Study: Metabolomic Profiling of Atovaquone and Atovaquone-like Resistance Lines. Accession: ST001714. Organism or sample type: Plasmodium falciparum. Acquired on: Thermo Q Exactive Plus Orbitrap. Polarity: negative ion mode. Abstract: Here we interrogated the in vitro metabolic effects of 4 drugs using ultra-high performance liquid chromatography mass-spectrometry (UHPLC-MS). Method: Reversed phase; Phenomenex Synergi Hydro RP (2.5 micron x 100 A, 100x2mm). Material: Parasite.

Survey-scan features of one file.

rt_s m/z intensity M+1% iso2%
1134 357.276 2.1e5 - -
1134 316.168 1.3e5 - -
1134 541.386 1.3e5 - -
1134 347.204 1.3e5 - -
1134 318.973 1.1e5 - -
1134 574.957 1.1e5 - -
1134 471.380 1.0e5 34 -
1134 305.200 8.2e4 - -
1134 374.266 6.0e4 - -
1134 338.165 5.3e4 - -
1134 406.182 4.6e4 - -
1134 592.433 1.0e5 - -
1134 580.433 8.0e4 - -
1134 290.153 4.9e4 - -
1134 332.271 4.9e4 - -
1135 553.386 2.0e5 32 -
1135 434.310 7.3e4 - -
1135 415.231 6.2e4 - -
1135 633.460 6.2e4 - -
1135 304.193 5.9e4 - -
1135 569.381 5.5e4 - -
1135 373.263 2.6e5 - -
1135 392.206 2.3e5 20 -
1135 372.220 2.0e5 - -
1135 416.227 1.3e5 - -
1135 337.286 1.2e5 - -
1135 250.218 9.5e4 - -
1135 342.248 7.1e4 - -
1135 621.412 7.0e4 - -
1135 609.413 6.3e4 - -
1135 406.190 5.8e4 - -
1135 575.368 5.6e4 - -
1135 358.279 4.9e4 - -
1135 591.402 4.9e4 - -
1135 557.381 4.6e4 - -
1136 346.179 1.1e5 - -
1136 321.213 1.0e5 - -
1136 375.260 9.3e4 - -
1136 357.312 9.0e4 - -
1136 566.417 6.1e4 - -
1136 320.219 5.2e4 - -
1136 318.166 4.5e4 - -
1136 423.359 9.7e4 - -
1136 367.224 7.5e4 - -
1136 254.212 6.1e4 - -
1136 543.401 5.0e4 - -
1137 332.244 2.4e5 21 -
1137 408.279 5.4e4 - -
1137 417.319 4.9e4 - -
1137 526.459 4.5e4 - -
1138 294.171 3.0e5 17 -
1138 394.294 1.9e5 19 -
1138 346.260 1.8e5 21 18
1138 471.344 1.3e5 - -
1138 418.315 1.2e5 - -
1138 373.312 1.2e5 - -
1138 292.192 1.1e5 - -
1138 287.206 6.9e4 - -
1138 322.216 5.4e4 - -
1138 338.192 5.4e4 - -
1138 395.328 2.5e5 21 -
1138 264.137 2.4e5 - -
1138 541.459 1.7e5 29 -
1138 266.134 8.7e4 - -
1138 467.349 8.4e4 - -
1138 535.375 6.5e4 - -
1138 250.976 5.4e4 - -
1139 455.313 1.6e5 29 -
1139 607.506 5.5e4 - -
1140 330.184 2.1e5 20 41
1140 267.160 1.5e5 - -
1140 309.255 1.3e5 25 -
1140 359.211 1.2e5 - -
1140 304.213 1.2e5 - -
1140 395.255 1.2e5 - -
1140 424.355 1.2e5 28 -
1140 453.334 1.1e5 - -
1140 355.297 1.0e5 - -
1140 579.511 9.1e4 - -
1140 276.190 5.5e4 - -
1140 278.140 5.0e4 - -
1140 397.234 4.6e4 - -
1140 597.522 4.5e4 - -
1141 415.318 2.8e5 - -
1141 302.189 2.5e5 - -
1141 391.274 1.9e5 20 27
1141 323.234 1.8e5 25 -
1141 399.250 1.7e5 22 -
1141 509.396 1.4e5 25 -
1141 384.312 1.2e5 22 45
1141 493.365 1.2e5 - -
1141 322.197 1.1e5 24 -
1141 296.206 1.1e5 - -
1141 521.360 1.1e5 - -
1141 382.260 9.8e4 - -
1141 304.186 9.2e4 - -
1141 375.229 9.2e4 - -
1141 260.142 9.1e4 - -
1141 451.318 9.0e4 - -
1141 520.375 8.5e4 - -
1141 306.169 6.2e4 - -
1141 495.380 6.0e4 - -
1141 321.203 5.5e4 - -
1141 408.312 5.3e4 - -
1141 353.208 4.5e4 - -
1141 370.260 2.0e5 21 -
1141 426.323 9.8e4 - -
1141 507.380 7.6e4 - -
1141 550.386 7.5e4 - -
1141 375.206 5.4e4 - -
1141 454.318 4.6e4 - -
1141 564.401 4.5e4 - -
1143 308.234 9.8e4 - -
1143 424.307 9.0e4 - -
1143 537.391 8.0e4 - -
1143 512.359 6.9e4 - -
1143 265.148 5.7e4 - -
1143 303.229 5.6e4 - -
1143 525.391 1.9e5 26 -
1143 434.266 7.9e4 - -
1143 334.203 5.6e4 - -
1144 522.355 1.3e5 34 -
1144 380.292 8.0e4 - -
1145 460.029 2.9e5 - -
1145 372.239 2.3e5 21 18
1145 318.228 2.3e5 17 -
1145 334.179 1.8e5 - -
1145 253.145 1.5e5 - -
1145 285.218 1.2e5 - -
1145 333.177 1.1e5 - -
1145 333.195 9.3e4 - -
1145 341.208 9.2e4 - -
1145 278.143 7.8e4 - -
1145 599.184 6.9e4 - -
1145 456.017 6.8e4 - -
1145 435.984 6.1e4 - -
1145 649.455 6.0e4 - -
1145 446.013 5.5e4 - -
1145 310.239 5.2e4 - -
1145 460.048 4.6e4 - -
1145 349.190 4.4e4 - -
1145 498.100 8.7e4 - -
1145 399.991 8.5e4 - -
1145 583.153 8.3e4 - -
1145 516.111 6.5e4 - -
1145 306.184 6.3e4 - -
1145 459.033 6.1e4 - -
1145 418.996 5.1e4 - -
1146 315.193 6.9e4 - -
1146 594.411 4.5e4 - -
1146 314.234 2.8e5 18 -
1146 366.229 1.7e5 23 -
1146 372.250 1.5e5 - -
1146 395.364 6.4e4 - -
1146 552.401 5.9e4 - -
1146 536.370 5.6e4 - -
1147 343.971 2.5e5 - -
1147 258.207 2.4e5 15 -
1147 319.216 2.3e5 - -
1147 345.195 1.1e5 - -
1147 392.206 9.7e4 - -
1147 624.954 8.9e4 - -
1147 592.396 8.5e4 - -
1147 294.184 8.2e4 - -
1147 336.302 7.5e4 - -
1147 358.204 6.2e4 - -
1147 366.276 5.5e4 - -
1147 540.401 4.9e4 - -
1147 321.976 4.5e4 - -
1148 313.250 2.0e5 18 -
1148 283.239 1.9e5 16 -
1148 402.211 1.8e5 - -
1148 318.192 1.5e5 - -
1148 378.190 1.2e5 - -
1148 818.102 8.6e4 - -
1148 251.176 8.4e4 - -
1148 593.417 7.7e4 - -
1148 606.412 6.8e4 - -
1148 372.220 6.2e4 - -
1148 590.370 5.8e4 - -
1148 314.298 5.6e4 - -
1148 710.932 5.4e4 - -
1148 669.299 4.4e4 - -
1148 329.153 4.4e4 - -
1148 335.211 2.2e5 - -
1148 349.226 1.6e5 - -
1148 321.213 8.0e4 - -
1148 337.208 7.3e4 - -
1148 362.217 5.8e4 - -
1148 595.397 5.6e4 - -
1148 351.223 5.2e4 - -
1148 622.517 5.0e4 - -
1149 401.215 8.3e4 - -
1149 610.444 5.2e4 - -
1149 375.242 5.0e4 - -
1149 375.179 4.7e4 - -
1149 645.460 2.8e5 39 -
1149 423.323 2.2e5 26 -
1149 309.171 1.8e5 19 -
1149 394.294 1.7e5 - -
